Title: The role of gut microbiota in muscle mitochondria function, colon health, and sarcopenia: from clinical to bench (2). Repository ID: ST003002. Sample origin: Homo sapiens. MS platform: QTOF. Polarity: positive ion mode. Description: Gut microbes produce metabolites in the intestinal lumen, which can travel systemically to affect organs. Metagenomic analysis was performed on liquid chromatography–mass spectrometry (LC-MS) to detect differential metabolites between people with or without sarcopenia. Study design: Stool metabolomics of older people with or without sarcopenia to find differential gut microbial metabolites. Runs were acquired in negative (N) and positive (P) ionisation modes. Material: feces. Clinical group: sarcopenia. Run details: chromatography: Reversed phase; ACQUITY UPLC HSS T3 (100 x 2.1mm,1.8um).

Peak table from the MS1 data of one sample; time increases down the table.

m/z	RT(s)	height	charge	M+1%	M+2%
526.430	541	3.3e2	-	-	-
517.348	542	3.2e2	-	-	-
438.297	542	6.6e2	-	-	-
452.321	542	4.8e2	-	-	-
581.273	542	3.6e2	-	-	-
298.246	542	3.3e2	-	-	-
356.258	543	5.8e2	-	-	-
513.355	543	5.8e2	-	-	-
457.277	543	4.9e2	-	-	-
158.964	543	3.0e2	-	-	-
611.285	543	7.4e2	-	-	-
482.405	543	3.2e2	-	-	-
441.336	543	3.0e2	-	-	-
291.159	544	7.9e2	-	-	-
415.303	544	6.3e2	-	-	-
597.375	544	5.9e2	-	-	-
186.119	544	3.7e2	-	-	-
388.305	544	6.5e2	-	-	-
427.357	544	4.8e2	-	-	-
409.235	544	2.8e2	-	-	-
353.269	545	1.2e3	-	-	-
371.279	545	6.9e2	-	-	-
595.347	545	4.0e2	-	-	-
280.236	545	3.3e2	-	-	-
459.346	545	3.0e2	-	-	-
539.318	546	6.5e2	-	-	-
207.159	546	3.2e2	-	-	-
89.060	547	3.5e2	-	-	-
425.373	548	4.3e2	-	-	-
311.221	548	2.8e2	-	-	-
560.393	549	6.0e2	-	-	-
382.259	549	4.3e2	-	-	-
317.209	549	3.9e2	-	-	-
298.246	549	3.1e2	-	-	-
431.351	549	4.3e2	-	-	-
499.375	550	4.2e2	-	-	-
277.215	550	3.6e2	-	-	-
186.119	550	3.6e2	-	-	-
351.214	550	3.2e2	-	-	-
526.430	550	3.2e2	-	-	-
570.915	550	2.7e2	-	-	-
351.250	553	6.1e2	-	-	-
443.352	553	1.5e3	1	31	-
471.307	554	2.7e2	-	-	-
382.259	554	1.1e3	-	-	-
570.456	554	3.3e2	-	-	-
387.214	555	1.6e3	1	25	-
305.211	555	1.0e3	-	-	-
383.278	555	1.0e3	-	-	-
137.060	555	8.6e2	-	-	-
423.271	555	7.9e2	-	-	-
425.341	555	7.7e2	1	39	-
461.361	555	3.4e2	-	-	-
351.214	555	2.6e2	-	-	-
277.214	556	2.7e2	-	-	-
177.091	556	5.8e2	-	-	-
333.242	557	1.4e3	-	-	-
503.334	557	5.6e2	-	-	-
789.561	557	4.3e2	-	-	-
373.235	557	1.0e3	-	-	-
767.579	557	2.7e2	-	-	-
499.375	558	3.1e2	-	-	-
464.313	559	5.8e2	-	-	-
358.274	560	1.0e3	-	-	-
409.198	560	3.7e2	-	-	-
89.059	560	2.5e2	-	-	-
281.172	560	3.3e2	-	-	-
453.318	561	1.3e3	-	-	-
532.336	561	7.2e2	-	-	-
157.018	562	3.1e2	-	-	-
298.246	562	2.9e2	-	-	-
503.333	563	3.6e2	-	-	-
104.993	564	9.8e2	-	-	-
445.331	564	4.7e2	-	-	-
767.580	564	2.8e2	-	-	-
320.228	565	3.2e2	-	-	-
344.223	566	3.7e2	-	-	-
298.246	566	3.3e2	-	-	-
391.223	567	3.8e2	-	-	-
80.948	567	4.7e2	-	-	-
317.247	567	4.5e2	-	-	-
529.889	568	5.9e2	-	-	-
207.159	568	3.5e2	-	-	-
347.221	569	6.8e2	-	-	-
355.284	570	5.9e2	-	-	-
395.277	570	1.2e3	-	-	-
89.059	570	2.9e2	-	-	-
453.295	571	4.4e2	-	-	-
440.301	571	3.5e2	-	-	-
433.198	572	1.1e3	-	-	-
191.107	572	3.3e2	-	-	-
570.456	573	3.1e2	-	-	-
457.287	573	2.6e2	-	-	-
487.373	573	4.4e2	-	-	-
279.159	574	6.7e2	-	-	-
411.362	574	4.7e2	-	-	-
497.359	574	4.5e2	-	-	-
301.141	574	1.2e3	-	-	-
431.315	574	9.8e2	-	-	-
149.023	574	8.8e2	-	-	-
337.234	574	2.8e2	-	-	-
107.967	577	7.6e2	-	-	-
281.247	577	5.5e2	-	-	-
390.321	578	1.2e3	-	-	-
455.352	578	8.0e2	-	-	-
411.250	578	6.4e2	-	-	-
373.294	578	1.5e3	-	-	-
263.236	578	7.3e2	-	-	-
495.343	578	4.1e2	-	-	-
485.323	579	7.1e2	-	-	-
229.141	579	4.9e2	-	-	-
341.205	579	5.9e2	-	-	-
186.119	579	2.8e2	-	-	-
158.964	580	3.4e2	-	-	-
207.159	580	3.3e2	-	-	-
420.253	581	4.7e2	-	-	-
89.059	581	2.8e2	-	-	-
305.246	581	3.0e2	-	-	-
461.360	581	2.9e2	-	-	-
482.405	582	3.1e2	-	-	-
431.316	583	5.7e2	-	-	-
602.416	583	4.0e2	-	-	-
295.227	583	3.1e2	-	-	-
511.233	583	1.5e3	1	28	-
624.397	583	1.2e3	-	-	-
499.375	583	4.0e2	-	-	-
429.373	583	3.2e2	-	-	-
603.420	583	3.1e2	-	-	-
487.375	584	1.3e3	1	28	-
505.349	584	1.2e3	-	-	-
531.364	584	1.0e3	1	35	-
517.349	584	5.5e2	-	-	-
575.391	584	3.6e2	-	-	-
789.562	584	7.4e2	1	58	-
471.346	584	4.2e2	-	-	-
360.298	585	7.8e2	-	-	-
697.536	585	7.4e2	1	51	-
481.363	585	6.4e2	-	-	-
546.352	585	6.1e2	-	-	-
897.489	585	5.6e2	-	-	-
547.356	585	3.7e2	-	-	-
501.318	585	3.5e2	-	-	-
559.395	585	3.2e2	-	-	-
532.338	585	3.1e2	-	-	-
549.374	585	2.8e2	-	-	-
543.328	585	8.6e2	-	-	-
597.447	585	6.9e2	1	58	-
557.380	585	6.0e2	-	-	-
544.334	585	5.0e2	-	-	-
615.458	585	4.9e2	-	-	-
506.353	585	4.3e2	-	-	-
531.293	585	3.8e2	-	-	-
577.407	585	2.6e2	-	-	-
503.334	586	9.4e2	-	-	-
529.349	586	6.2e2	-	-	-
396.276	586	3.7e2	-	-	-
521.343	586	3.0e2	-	-	-
629.473	586	3.0e2	-	-	-
599.461	586	2.7e2	-	-	-
428.371	587	3.6e2	-	-	-
223.169	587	3.0e2	-	-	-
228.129	588	4.5e2	-	-	-
487.338	588	3.5e2	-	-	-
229.141	588	3.3e2	-	-	-
595.349	588	3.0e2	-	-	-
293.210	588	2.6e2	-	-	-
104.993	588	4.9e2	-	-	-
445.330	588	3.6e2	-	-	-
475.340	588	2.9e2	-	-	-
461.361	589	3.7e2	-	-	-
405.262	589	7.3e2	-	-	-
639.385	590	5.0e2	-	-	-
364.332	590	7.2e2	-	-	-
541.334	590	5.9e2	-	-	-
645.501	590	5.2e2	-	-	-
389.265	590	5.0e2	-	-	-
639.486	590	4.1e2	-	-	-
481.291	590	3.3e2	-	-	-
427.245	591	1.1e3	-	-	-
487.373	591	3.6e2	-	-	-
265.252	591	8.6e2	-	-	-
517.350	591	4.8e2	-	-	-
501.354	591	4.3e2	-	-	-
623.508	591	3.3e2	-	-	-
574.409	591	3.3e2	-	-	-
553.279	592	7.6e2	-	-	-
426.285	592	6.9e2	-	-	-
339.289	593	4.1e2	-	-	-
427.356	593	4.9e2	-	-	-
459.346	593	3.9e2	-	-	-
335.219	594	2.8e2	-	-	-
434.338	595	5.9e2	-	-	-
445.330	595	4.4e2	-	-	-
207.159	595	2.9e2	-	-	-
457.292	595	1.1e3	-	-	-
471.307	595	7.6e2	-	-	-
455.313	595	4.6e2	-	-	-
433.330	595	4.1e2	-	-	-
457.328	595	3.3e2	-	-	-
415.320	595	2.8e2	-	-	-
610.419	596	6.6e2	-	-	-
417.299	596	6.4e2	-	-	-
417.335	596	5.4e2	-	-	-
588.435	596	5.2e2	-	-	-
346.269	596	4.2e2	-	-	-
615.458	596	3.6e2	-	-	-
732.544	597	2.8e2	-	-	-
229.141	598	3.8e2	-	-	-
80.948	598	3.4e2	-	-	-
104.993	598	6.8e2	-	-	-
390.276	599	7.0e2	-	-	-
186.119	599	2.8e2	-	-	-
688.519	600	5.2e2	-	-	-
694.139	601	2.4e2	-	-	-
644.493	601	8.6e2	1	47	-
524.369	601	3.8e2	-	-	-
597.447	602	2.4e2	-	-	-
600.467	603	1.3e3	-	-	-
419.279	603	8.4e2	-	-	-
305.245	603	4.9e2	-	-	-
501.364	603	3.8e2	-	-	-
441.261	604	1.1e3	-	-	-
523.350	604	4.0e2	-	-	-
323.295	604	3.6e2	-	-	-
557.445	604	5.4e2	-	-	-
601.470	604	4.4e2	-	-	-
433.331	605	5.6e2	-	-	-
605.423	605	3.8e2	-	-	-
641.471	606	9.9e2	1	40	-
316.285	606	6.1e2	-	-	-
619.487	606	2.6e2	-	-	-
471.308	606	3.9e2	-	-	-
561.396	607	6.1e2	-	-	-
559.395	607	2.4e2	-	-	-
486.327	607	8.6e2	-	-	-
517.371	607	8.3e2	-	-	-
358.331	607	3.8e2	-	-	-
503.334	608	2.6e2	-	-	-
688.518	609	2.5e2	-	-	-
614.482	609	3.1e2	-	-	-
473.344	610	1.2e3	1	30	-
614.446	610	4.5e2	-	-	-
615.456	610	3.2e2	-	-	-
570.421	611	3.5e2	-	-	-
89.060	611	3.0e2	-	-	-
333.242	611	1.4e3	-	-	-
137.060	611	8.1e2	-	-	-
408.375	611	4.9e2	-	-	-
229.141	611	3.1e2	-	-	-
385.292	612	9.1e2	-	-	-
195.122	612	3.4e2	-	-	-
151.096	612	2.7e2	-	-	-
380.336	613	1.1e3	-	-	-
336.311	613	3.9e2	-	-	-
363.309	613	3.7e2	-	-	-
501.354	613	1.2e3	1	35	-
618.426	613	8.3e2	1	49	-
461.362	613	5.8e2	-	-	-
401.268	613	4.1e2	-	-	-
341.266	613	3.8e2	-	-	-
443.350	614	9.9e2	-	-	-
158.964	614	3.7e2	-	-	-
207.158	615	2.7e2	-	-	-
557.292	615	3.9e2	-	-	-
570.916	615	2.6e2	-	-	-
574.319	616	9.9e2	1	44	-
579.273	616	3.9e2	-	-	-
80.948	616	2.7e2	-	-	-
293.247	616	4.6e2	-	-	-
453.367	617	5.5e2	-	-	-
501.389	617	4.5e2	-	-	-
475.348	617	6.7e2	-	-	-
471.308	620	4.3e2	-	-	-
280.263	620	1.3e3	-	-	-
429.332	620	9.6e2	1	38	-
471.342	620	3.4e2	-	-	-
413.341	620	3.0e2	-	-	-
431.351	621	1.3e3	1	36	-
448.354	621	1.1e3	-	-	-
469.328	621	9.8e2	1	49	-
447.345	621	4.6e2	-	-	-
297.242	621	4.0e2	-	-	-
336.324	621	3.4e2	-	-	-
615.458	621	2.9e2	-	-	-
319.224	621	3.2e2	-	-	-
436.341	622	8.6e2	-	-	-
385.291	622	3.3e2	-	-	-
163.133	623	5.4e2	-	-	-
300.290	623	6.0e2	-	-	-
427.283	624	1.1e3	1	27	-
426.274	624	7.7e2	-	-	-
463.340	624	3.4e2	-	-	-
560.368	625	2.6e2	-	-	-
538.386	626	1.1e3	1	23	-
440.299	626	5.8e2	-	-	-
539.263	627	5.5e2	-	-	-
427.356	627	4.1e2	-	-	-
644.490	627	2.9e2	-	-	-
380.337	627	2.8e2	-	-	-
429.318	628	4.3e2	-	-	-
551.261	628	1.5e3	-	-	-
537.249	628	1.5e3	1	32	-
223.205	628	5.1e2	-	-	-
629.472	630	3.0e2	-	-	-
570.915	630	2.5e2	-	-	-
372.347	631	5.1e2	-	-	-
533.381	632	3.8e2	-	-	-
702.534	632	9.0e2	1	45	-
598.451	632	3.6e2	-	-	-
463.341	632	3.4e2	-	-	-
746.560	633	4.8e2	-	-	-
531.366	633	3.8e2	-	-	-
427.303	633	5.5e2	-	-	-
617.474	633	4.6e2	-	-	-
455.313	633	4.5e2	-	-	-
447.347	633	3.0e2	-	-	-
163.133	634	3.3e2	-	-	-
566.452	634	1.5e3	1	51	-
402.230	634	9.3e2	-	-	-
387.207	634	6.9e2	-	-	-
663.461	635	4.7e2	-	-	-
381.300	635	4.1e2	-	-	-
441.335	636	3.2e2	-	-	-
297.242	636	4.1e2	-	-	-
374.303	637	4.6e2	-	-	-
576.416	637	3.7e2	-	-	-
441.371	637	3.6e2	-	-	-
352.321	637	8.0e2	-	-	-
423.361	637	4.3e2	-	-	-
295.227	637	2.8e2	-	-	-
619.436	638	9.8e2	1	28	-
618.426	638	9.5e2	-	-	-
607.290	638	7.9e2	1	46	-
559.396	638	3.8e2	-	-	-
531.386	639	1.5e3	-	-	-
326.305	639	1.1e3	-	-	-
575.413	639	9.7e2	-	-	-
327.201	639	3.1e2	-	-	-
597.306	640	6.6e2	-	-	-
283.175	640	4.0e2	-	-	-
488.363	640	6.0e2	-	-	-
441.299	640	3.0e2	-	-	-
358.274	641	6.7e2	-	-	-
239.149	641	5.1e2	-	-	-
89.060	642	3.9e2	-	-	-
602.432	642	3.6e2	-	-	-
532.390	642	4.1e2	-	-	-
427.356	642	3.4e2	-	-	-
158.964	642	3.2e2	-	-	-
444.338	643	8.2e2	-	-	-
560.368	644	1.1e3	1	30	-
660.292	644	5.9e2	-	-	-
461.361	645	5.2e2	-	-	-
350.326	646	9.3e2	-	-	-
377.326	646	6.1e2	-	-	-
195.122	647	5.6e2	-	-	-
151.096	647	5.5e2	-	-	-
355.281	648	7.1e2	-	-	-
694.140	648	2.6e2	-	-	-
417.299	649	6.9e2	-	-	-
415.357	650	3.6e2	-	-	-
163.133	650	3.6e2	-	-	-
674.461	651	8.1e2	1	48	-
551.264	651	7.0e2	-	-	-
679.416	651	4.4e2	-	-	-
158.964	651	3.0e2	-	-	-
409.379	653	1.2e3	1	35	-
431.358	653	4.3e2	-	-	-
618.427	654	3.7e2	-	-	-
415.321	656	3.7e2	-	-	-
548.300	656	1.0e3	-	-	-
615.482	657	2.6e2	-	-	-
637.303	659	8.7e2	-	-	-
659.286	659	6.1e2	-	-	-
158.964	659	3.7e2	-	-	-
575.466	660	1.4e3	1	34	-
557.455	660	8.8e2	-	-	-
394.332	660	3.7e2	-	-	-
444.351	660	3.4e2	-	-	-
409.331	661	6.6e2	-	-	-
413.377	661	5.7e2	-	-	-
431.313	661	5.5e2	-	-	-
597.413	661	4.0e2	-	-	-
477.366	662	3.6e2	-	-	-
679.416	662	1.5e3	1	36	-
353.265	662	4.1e2	-	-	-
674.461	662	3.8e2	-	-	-
483.380	662	3.7e2	-	-	-
597.448	663	1.5e3	1	38	-
561.409	663	3.7e2	-	-	-
633.468	663	9.0e2	-	-	-
593.477	663	5.0e2	-	-	-
629.474	663	3.3e2	-	-	-
499.339	664	1.3e3	-	-	-
443.339	664	6.9e2	-	-	-
617.473	664	3.9e2	-	-	-
529.889	664	3.3e2	-	-	-
672.524	664	7.3e2	-	-	-
646.424	664	3.8e2	-	-	-
81.070	664	3.2e2	-	-	-
